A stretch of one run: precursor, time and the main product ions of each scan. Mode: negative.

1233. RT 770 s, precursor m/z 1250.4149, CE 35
383.2725, 0.04
454.9103, 0.09
545.1799, 0.58
634.7865, 0.03
677.1448, 1.00
718.9402, 0.06
736.8212, 0.06
963.1353, 0.02

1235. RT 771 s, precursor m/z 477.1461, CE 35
135.0304, 0.73
146.8630, 0.02
163.1058, 0.02
165.0572, 1.00
284.1141, 0.06
341.1161, 0.31
345.1742, 0.03
349.2724, 0.03
375.9867, 0.04
442.9658, 0.07
459.1408, 0.07

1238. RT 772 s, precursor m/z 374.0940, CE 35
221.0744, 0.53
238.2958, 0.13
275.2755, 0.14
292.9577, 0.13
302.2072, 0.30
311.0018, 1.00
355.3975, 0.87
356.2143, 0.33

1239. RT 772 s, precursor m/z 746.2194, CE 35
268.2920, 0.13
402.7363, 1.00
437.9150, 0.27
460.8884, 0.12
507.4327, 0.09
532.1449, 0.29
540.9461, 0.34
599.9212, 0.84
683.1487, 0.41
700.4808, 0.13
701.1600, 0.31
702.5490, 0.42

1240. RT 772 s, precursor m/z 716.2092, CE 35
566.0889, 0.27
583.8257, 1.00
643.6143, 0.70

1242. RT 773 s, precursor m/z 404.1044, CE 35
387.4107, 1.00

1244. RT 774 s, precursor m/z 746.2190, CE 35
568.0831, 1.00

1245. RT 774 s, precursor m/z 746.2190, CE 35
471.3530, 0.32
506.0818, 0.20
646.2250, 1.00
649.2451, 0.28

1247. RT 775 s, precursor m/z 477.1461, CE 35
135.0188, 1.00
165.0370, 0.03
341.3351, 0.10
414.3550, 0.03

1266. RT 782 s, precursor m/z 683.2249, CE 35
341.1177, 1.00

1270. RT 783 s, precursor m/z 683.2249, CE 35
341.0837, 1.00

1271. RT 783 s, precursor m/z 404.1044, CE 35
243.0181, 1.00

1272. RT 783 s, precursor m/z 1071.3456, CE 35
940.5079, 1.00

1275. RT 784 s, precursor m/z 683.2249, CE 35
341.0988, 1.00

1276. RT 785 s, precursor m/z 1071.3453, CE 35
941.2720, 1.00

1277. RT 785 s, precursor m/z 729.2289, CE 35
711.5198, 0.45
712.1361, 1.00

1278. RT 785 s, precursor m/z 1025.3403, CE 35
486.1366, 1.00

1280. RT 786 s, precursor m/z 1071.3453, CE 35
626.2212, 1.00

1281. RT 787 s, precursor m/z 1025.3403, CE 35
753.2017, 1.00

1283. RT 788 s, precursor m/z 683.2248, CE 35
341.0747, 1.00
342.1989, 0.62

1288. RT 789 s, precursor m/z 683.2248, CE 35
341.1717, 1.00
342.1501, 0.89

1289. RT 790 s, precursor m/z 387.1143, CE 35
342.2574, 1.00

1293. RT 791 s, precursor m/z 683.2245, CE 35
341.1332, 1.00
342.1564, 0.74

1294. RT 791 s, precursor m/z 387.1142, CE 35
341.4092, 0.12
342.1474, 1.00

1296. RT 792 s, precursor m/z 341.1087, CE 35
101.0139, 0.10
102.0355, 0.03
113.0023, 0.24
113.9568, 0.11
115.9167, 0.02
118.9594, 0.22
119.9794, 0.06
130.9345, 0.11
131.9602, 0.04
142.9863, 0.28
144.0263, 0.23
150.0008, 0.04
160.9536, 0.32
162.0833, 0.20
178.8983, 1.00
179.9083, 0.85
281.8941, 0.03

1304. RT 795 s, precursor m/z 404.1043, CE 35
218.2103, 0.67
242.3503, 0.32
341.1465, 1.00

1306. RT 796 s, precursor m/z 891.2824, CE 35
529.8598, 0.28
708.3312, 1.00
872.0954, 0.56

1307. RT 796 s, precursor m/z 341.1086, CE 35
100.8632, 0.05
101.9742, 0.03
112.9745, 0.22
114.0611, 0.10
119.0063, 0.31
120.0030, 0.13
130.8793, 0.09
131.8395, 0.04
142.9506, 0.33
144.1021, 0.26
149.8762, 0.02
154.9705, 0.03
161.0404, 0.21
162.0800, 0.12
179.0339, 1.00
179.9337, 0.79

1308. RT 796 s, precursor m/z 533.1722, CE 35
190.9847, 1.00

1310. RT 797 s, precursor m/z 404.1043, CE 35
241.9272, 0.13
243.1818, 0.09
286.2153, 0.28
315.0083, 0.08
341.1396, 1.00

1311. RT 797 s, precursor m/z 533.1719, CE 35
191.0786, 1.00

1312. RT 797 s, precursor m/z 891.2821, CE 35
330.9805, 1.00
872.1650, 0.70

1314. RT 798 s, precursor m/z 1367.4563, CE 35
1207.0011, 1.00

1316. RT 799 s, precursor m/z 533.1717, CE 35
191.0586, 1.00

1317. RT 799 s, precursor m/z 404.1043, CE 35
125.1509, 0.13
241.9890, 0.37
326.0325, 0.11
341.0082, 1.00

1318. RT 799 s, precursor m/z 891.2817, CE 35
386.2365, 1.00
549.3136, 0.88
678.0453, 0.96

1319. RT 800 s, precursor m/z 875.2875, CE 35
627.1490, 1.00

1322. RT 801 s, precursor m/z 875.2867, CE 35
371.3380, 1.00
590.1924, 0.90

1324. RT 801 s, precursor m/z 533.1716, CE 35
190.9711, 1.00
192.0021, 0.43

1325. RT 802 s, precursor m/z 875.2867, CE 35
371.1712, 0.38
591.3973, 1.00
748.0025, 0.21

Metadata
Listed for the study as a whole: Petroselinum crispum, blank sample
Mass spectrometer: LTQ-FT (Thermo Fisher Scientific)
Sample: treatment: greenhouse grown; organism: Petroselinum crispum; tissue: shoot
Title: LC-MS analysis of parsley
